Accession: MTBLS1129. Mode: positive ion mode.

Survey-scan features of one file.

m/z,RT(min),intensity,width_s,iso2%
314.055,0.81,3.1e3,6,-
218.980,0.81,2.7e3,3,-
346.018,0.81,8.8e3,3,-
264.051,0.81,7.3e3,3,-
181.027,0.81,5.7e3,3,-
210.020,0.81,5.6e3,5,-
397.004,0.81,4.1e3,5,-
213.512,0.81,3.3e3,6,-
347.039,0.82,7.8e3,6,-
380.996,0.82,6.2e3,6,-
388.067,0.82,5.6e3,5,-
196.988,0.82,4.3e3,6,-
399.003,0.82,2.8e3,7,-
171.536,0.82,1.6e4,5,-
313.052,0.82,1.5e4,5,-
162.530,0.82,9.6e3,6,-
346.022,0.82,8.1e3,6,-
405.057,0.82,5.6e3,4,-
573.099,0.82,4.2e3,4,-
192.009,0.83,4.5e3,6,-
251.084,0.83,5.8e3,4,-
464.096,0.84,9.1e3,3,-
281.044,0.84,2.7e3,2,-
283.027,0.85,9.1e3,5,-
258.130,0.85,3.3e3,3,-
95.050,0.85,2.1e4,4,-
283.024,0.85,8.9e3,3,-
118.066,0.85,6.5e3,1,-
91.055,0.86,1.7e4,4,-
204.062,0.86,8.3e3,4,-
401.102,0.86,7.2e3,3,-
349.987,0.86,5.7e3,4,-
121.065,0.86,5.0e3,4,-
232.930,0.86,3.6e3,5,-
220.026,0.86,8.6e3,14,-
317.998,0.87,7.6e3,4,-
249.155,0.87,3.7e3,7,-
324.077,0.88,3.4e3,3,-
230.187,0.88,3.0e3,6,-
279.096,0.89,6.1e3,7,-
272.960,0.90,7.7e3,4,-
322.076,0.90,7.0e3,5,-
173.030,0.90,6.8e3,3,-
202.039,0.90,6.4e3,3,-
360.026,0.90,4.9e3,7,-
331.998,0.90,3.2e3,4,-
344.058,0.90,6.2e3,5,-
247.048,0.90,5.8e3,3,-
331.002,0.90,3.9e3,3,-
86.097,0.91,1.2e4,3,-
240.975,0.91,4.1e3,3,-
275.090,0.91,2.8e3,3,-
419.061,0.91,2.7e3,7,-
216.056,0.92,1.5e4,3,-
132.102,0.92,1.3e4,3,-
275.094,0.92,3.0e3,4,-
249.152,0.94,3.6e3,3,-
158.028,0.95,2.2e4,25,-
130.017,0.95,3.2e3,15,-
357.081,0.95,2.9e3,22,-
231.910,0.96,2.8e3,4,-
204.049,0.96,2.7e3,4,-
220.023,0.96,7.7e3,3,-
255.003,0.96,3.6e3,3,-
325.147,0.96,3.0e3,3,-
174.149,0.97,1.1e4,6,-
359.042,0.99,5.3e3,4,-
229.087,0.99,5.2e3,3,-
292.083,0.99,4.7e3,4,-
268.020,0.99,3.3e3,2,-
343.065,0.99,2.9e3,4,-
347.149,1.00,1.3e4,3,-
301.144,1.00,1.2e4,3,-
432.239,1.00,8.5e3,2,-
319.152,1.00,8.1e3,2,-
300.007,1.00,7.3e3,4,-
233.046,1.00,6.4e3,4,-
200.076,1.00,5.9e3,4,-
399.112,1.00,5.2e3,3,-
360.181,1.00,4.8e3,3,-
364.138,1.00,3.5e3,3,-
317.116,1.00,2.8e3,3,-
286.030,1.00,2.8e3,2,-
86.097,1.00,2.1e4,3,-
234.065,1.00,7.9e3,3,-
232.029,1.00,4.1e3,3,-
429.552,1.00,3.2e3,4,-
265.116,1.00,2.9e3,3,-
385.130,1.01,1.2e4,7,-
170.066,1.01,3.2e3,7,-
88.953,1.02,2.2e4,1,-
141.002,1.02,1.5e4,1,-
198.941,1.02,1.2e4,1,-
77.039,1.02,1.1e4,1,-
318.879,1.02,9.7e3,2,-
231.910,1.02,7.5e3,2,-
350.837,1.02,6.6e3,1,-
297.924,1.02,6.4e3,2,-
432.555,1.02,4.3e3,1,-
199.190,1.02,3.5e3,79,-
291.968,1.02,3.2e3,4,-
673.082,1.03,2.9e3,5,-
651.106,1.03,2.2e4,4,11
635.134,1.03,9.2e3,4,22
298.570,1.03,5.2e3,4,-
158.963,1.03,4.6e3,4,-
267.059,1.03,4.2e3,4,-
538.127,1.03,4.0e3,5,-
318.568,1.03,3.8e3,4,-
689.052,1.03,2.8e3,3,20
484.116,1.04,2.0e4,4,11
337.041,1.04,8.8e3,5,-
355.074,1.04,6.4e3,4,-
130.050,1.04,5.8e3,4,-
275.569,1.04,4.3e3,3,-
353.017,1.04,4.9e3,4,-
334.044,1.04,4.5e3,4,-
338.042,1.04,3.0e3,5,-
217.707,1.04,2.7e3,4,-
318.069,1.05,9.4e3,4,-
261.057,1.06,3.3e3,5,-
357.075,1.06,3.2e3,3,-
512.206,1.06,2.8e3,4,-
258.130,1.06,3.6e3,9,-
236.992,1.07,2.8e3,5,-
130.967,1.08,9.7e3,86,-
279.096,1.09,4.7e3,2,-
189.007,1.10,3.2e3,3,-
159.969,1.11,1.3e4,77,-
231.907,1.11,3.4e3,3,-
216.089,1.11,2.8e3,5,-
272.936,1.11,3.2e3,5,-
279.092,1.12,5.2e3,3,-
357.081,1.12,3.3e3,7,-
271.154,1.13,4.9e3,5,-
195.962,1.13,4.8e3,3,-
239.969,1.14,3.4e3,8,-
173.001,1.16,3.7e3,39,-
231.907,1.16,3.6e3,4,-
485.197,1.17,4.5e3,6,-
254.997,1.17,3.8e3,1,-
139.988,1.17,3.6e3,13,-
272.936,1.18,3.6e3,2,-
165.046,1.18,3.5e3,5,-
236.992,1.18,2.9e3,2,-
130.017,1.19,3.9e3,76,-
220.026,1.20,1.0e4,5,-
279.092,1.20,4.8e3,12,-
239.966,1.20,4.0e3,12,-
230.889,1.20,2.9e3,28,-
158.962,1.21,5.0e3,21,-
290.086,1.24,1.4e4,4,-
257.069,1.24,5.7e3,7,-
513.131,1.25,4.1e3,7,13
276.041,1.25,3.1e3,3,-
215.093,1.27,6.3e3,134,-
348.069,1.27,1.1e4,6,-
255.000,1.27,3.9e3,3,-
325.919,1.28,3.2e3,26,-
231.910,1.29,4.0e3,9,-
279.096,1.30,4.5e3,4,-
218.151,1.31,8.1e3,23,-
216.086,1.31,2.8e3,11,-
141.959,1.34,1.8e4,77,-
275.987,1.34,2.7e3,10,-
126.993,1.34,2.7e3,3,-
139.988,1.35,3.8e3,19,-
220.023,1.35,1.1e4,9,-
236.073,1.36,2.2e4,14,-
272.936,1.36,3.8e3,4,-
263.928,1.37,2.8e3,19,-
289.926,1.37,6.1e3,52,-
239.969,1.37,4.1e3,10,-
357.080,1.38,3.2e3,17,-
272.933,1.38,3.9e3,11,-
182.985,1.38,3.2e3,59,-
255.000,1.40,3.7e3,2,-
272.936,1.44,3.3e3,2,-
322.054,1.45,5.1e3,7,-
306.081,1.46,1.8e4,6,-
284.099,1.46,1.0e4,5,-
229.155,1.46,5.5e3,6,-
237.989,1.46,4.2e3,6,-
337.062,1.46,3.0e3,6,-
368.050,1.46,2.9e3,6,-
135.031,1.46,2.9e3,5,-
371.051,1.47,1.0e4,6,-
574.161,1.47,1.0e4,4,5
119.036,1.47,7.5e3,6,-
258.130,1.47,4.0e3,7,-
370.029,1.47,3.8e3,6,-
638.108,1.47,2.9e3,5,-
396.099,1.47,2.8e3,5,21
159.027,1.47,1.3e4,7,-
429.066,1.47,8.4e3,6,-
269.086,1.47,6.3e3,4,-
193.004,1.47,6.0e3,6,-
559.392,1.47,5.7e3,3,-
482.998,1.47,5.7e3,6,-
369.013,1.47,2.8e3,6,-
